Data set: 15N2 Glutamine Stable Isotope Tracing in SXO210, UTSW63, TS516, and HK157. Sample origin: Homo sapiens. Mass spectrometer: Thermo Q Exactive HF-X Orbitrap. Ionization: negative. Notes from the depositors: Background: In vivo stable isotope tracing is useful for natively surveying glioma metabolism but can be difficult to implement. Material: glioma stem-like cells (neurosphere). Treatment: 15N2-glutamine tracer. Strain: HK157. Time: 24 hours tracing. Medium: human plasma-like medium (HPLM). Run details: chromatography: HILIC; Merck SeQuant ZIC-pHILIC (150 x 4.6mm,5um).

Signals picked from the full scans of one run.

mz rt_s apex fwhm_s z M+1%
183.012 67 1.6e5 8 - -
267.233 67 1.6e5 9 - -
299.259 67 1.5e5 13 - -
239.201 67 1.5e5 9 - -
778.575 67 1.5e5 6 1 49
307.195 67 1.4e5 6 - -
421.226 67 1.4e5 7 - -
714.508 67 1.3e5 15 - -
834.528 67 1.3e5 9 - -
700.529 67 1.3e5 15 - -
226.181 67 1.3e5 10 - -
764.545 67 1.2e5 8 - -
833.519 67 1.2e5 9 - -
367.358 67 1.1e5 7 - -
810.529 67 1.1e5 15 - -
814.561 67 1.1e5 14 - -
509.288 67 1.0e5 13 - -
129.030 67 9.7e4 11 - -
846.622 67 9.2e4 14 - -
127.003 67 8.8e4 8 - -
335.190 67 8.5e4 11 - -
616.471 67 7.2e4 5 - -
145.050 67 6.9e4 16 - -
299.201 67 6.8e4 15 - -
776.560 67 6.6e4 14 - -
199.134 67 6.4e4 33 - -
911.565 67 6.1e4 10 - -
341.179 67 6.0e4 6 - -
126.031 67 5.9e4 6 - -
251.032 69 2.3e5 167 - -
659.412 69 1.4e5 13 - -
724.529 69 1.4e5 11 - -
319.194 69 1.0e5 10 - -
233.154 69 9.3e4 11 - -
204.088 69 8.9e4 7 - -
225.025 69 8.5e4 17 - -
325.166 69 7.3e4 10 - -
163.015 69 6.7e4 16 - -
272.033 69 5.6e4 11 - -
281.121 69 5.4e4 8 - -
379.252 69 5.0e4 26 - -
77.589 69 4.3e4 8 - -
233.041 69 4.2e4 6 - -
269.212 70 2.5e5 15 - -
165.041 70 2.4e5 11 - -
89.024 70 1.8e5 45 - -
164.994 70 1.2e5 44 - -
317.250 70 1.1e5 11 - -
86.025 70 9.2e4 8 - -
255.069 70 7.3e4 6 - -
332.174 70 7.1e4 16 - -
301.166 70 6.2e4 5 - -
770.570 70 5.9e4 7 - -
758.498 70 5.1e4 5 - -
225.186 71 1.8e5 11 - -
743.543 71 1.2e5 16 - -
283.274 71 1.1e5 9 - -
145.015 71 7.4e4 54 - -
256.161 71 7.4e4 7 - -
292.203 71 6.5e4 8 - -
83.050 71 6.3e4 17 - -
112.051 71 5.9e4 11 - -
211.056 72 5.4e5 7 - -
107.956 72 2.2e5 6 - -
251.141 72 1.7e5 9 - -
276.070 72 1.7e5 8 - -
269.139 72 1.3e5 7 - -
224.854 72 1.3e5 10 - -
859.534 72 1.2e5 14 - -
299.026 72 1.1e5 14 - -
237.080 72 1.1e5 10 - -
313.175 72 1.1e5 7 - -
717.527 72 1.1e5 14 - -
845.611 72 1.1e5 14 - -
239.096 72 1.1e5 8 - -
283.101 72 1.1e5 16 - -
764.524 72 1.0e5 14 - -
687.545 72 9.8e4 17 - -
767.543 72 9.5e4 15 - -
863.565 72 9.5e4 13 - -
842.590 72 8.9e4 14 - -
305.142 72 7.9e4 9 - -
255.257 72 7.9e4 6 - -
185.998 72 7.4e4 15 - -
185.057 72 6.6e4 40 - -
236.105 72 6.4e4 9 - -
319.231 72 5.1e4 10 - -
276.111 73 5.0e5 32 2 33
118.004 73 4.2e5 170 - -
255.226 73 2.1e5 13 - -
271.228 73 1.6e5 16 - -
270.207 73 1.4e5 16 - -
241.054 73 1.3e5 7 - -
157.999 73 1.2e5 82 - -
295.122 73 1.1e5 8 - -
351.221 73 1.1e5 17 - -
210.006 73 8.7e4 62 - -
698.513 73 7.3e4 13 - -
726.544 73 6.9e4 16 - -
101.058 73 6.8e4 15 - -
88.040 73 6.7e4 6 - -
244.982 73 4.5e4 22 - -
149.009 73 4.2e4 7 - -
221.131 74 2.7e5 9 - -
162.982 74 1.4e5 9 - -
337.236 74 7.7e4 15 - -
241.181 74 6.6e4 14 - -
113.061 74 6.1e4 20 - -
124.991 74 5.5e4 17 - -
168.977 74 5.0e4 14 - -
169.000 74 4.4e4 28 - -
245.936 76 3.7e5 7 - -
761.581 76 2.6e5 19 1 46
263.048 76 9.8e4 8 - -
127.003 76 9.6e4 8 - -
348.275 76 9.2e4 28 - -
228.018 76 5.9e4 8 - -
101.042 76 5.9e4 38 - -
99.045 76 5.8e4 9 - -
165.979 77 2.0e5 8 - -
255.311 77 1.9e5 13 - -
315.254 77 7.9e4 25 - -
385.115 77 7.8e4 7 - -
227.165 77 7.8e4 16 - -
142.004 77 5.8e4 8 - -
283.191 77 5.5e4 8 - -
291.033 78 3.0e5 8 1 19
148.999 78 2.9e5 174 - -
168.985 78 1.5e5 10 - -
223.064 78 7.4e4 9 - -
83.025 78 5.3e4 33 - -
179.024 78 3.7e4 25 - -
171.139 79 6.5e5 11 1 12
96.977 79 2.0e5 13 - -
236.078 79 1.6e5 14 - -
121.999 79 1.4e5 68 - -
213.149 79 1.1e5 12 - -
151.040 79 9.7e4 17 - -
127.015 79 9.1e4 36 - -
155.071 79 8.0e4 15 - -
136.012 79 5.9e4 16 - -
126.031 79 5.7e4 26 - -
78.967 79 5.6e4 12 - -
142.051 79 5.0e4 8 - -
236.021 79 4.6e4 30 - -
821.575 79 4.5e4 23 - -
96.970 80 1.7e5 42 - -
193.027 80 4.9e4 24 - -
233.041 80 4.2e4 21 - -
101.024 81 1.8e5 44 - -
225.007 81 8.0e4 17 - -
188.111 81 7.9e4 13 - -
185.998 81 7.4e4 7 - -
135.045 81 6.3e4 6 - -
255.159 82 9.3e4 6 - -
227.038 82 9.2e4 9 - -
237.124 82 5.4e4 32 - -
197.040 84 7.7e4 7 - -
209.155 84 6.8e4 13 - -
120.038 84 6.4e4 11 - -
249.032 85 2.6e5 10 - -
253.144 85 8.0e4 16 - -
223.031 85 5.6e4 17 - -
149.994 86 2.6e5 168 - -
137.027 86 1.8e5 8 - -
213.005 86 1.0e5 136 - -
134.996 86 7.1e4 28 - -
162.019 86 7.1e4 7 - -
150.989 86 6.3e4 16 - -
223.099 86 5.7e4 22 - -
215.033 86 5.5e4 24 - -
88.048 86 4.6e4 8 - -
139.976 86 4.2e4 22 - -
183.102 86 3.8e4 15 - -
87.009 87 2.3e5 62 - -
450.359 87 2.0e5 35 - -
478.390 87 6.3e4 29 - -
167.010 87 4.0e4 10 - -
232.037 88 3.4e5 173 - -
209.095 88 2.5e5 9 - -
146.024 88 1.1e5 10 - -
89.043 88 6.3e4 24 - -
129.019 88 6.0e4 20 - -
88.040 88 5.6e4 18 - -
261.029 88 5.6e4 26 - -
182.988 88 5.4e4 21 - -
110.025 88 4.8e4 12 - -
112.051 88 4.7e4 16 - -
167.038 88 4.3e4 7 - -
155.036 88 3.7e4 17 - -
179.021 89 7.4e5 90 - -
138.019 89 3.2e5 9 - -
160.015 89 2.3e5 30 - -
195.014 89 1.1e5 67 - -
252.016 89 1.0e5 34 - -
258.029 89 7.4e4 10 - -
142.051 89 6.8e4 10 - -
186.041 89 5.6e4 25 - -
452.338 89 4.7e4 17 - -
94.998 90 1.4e5 17 - -
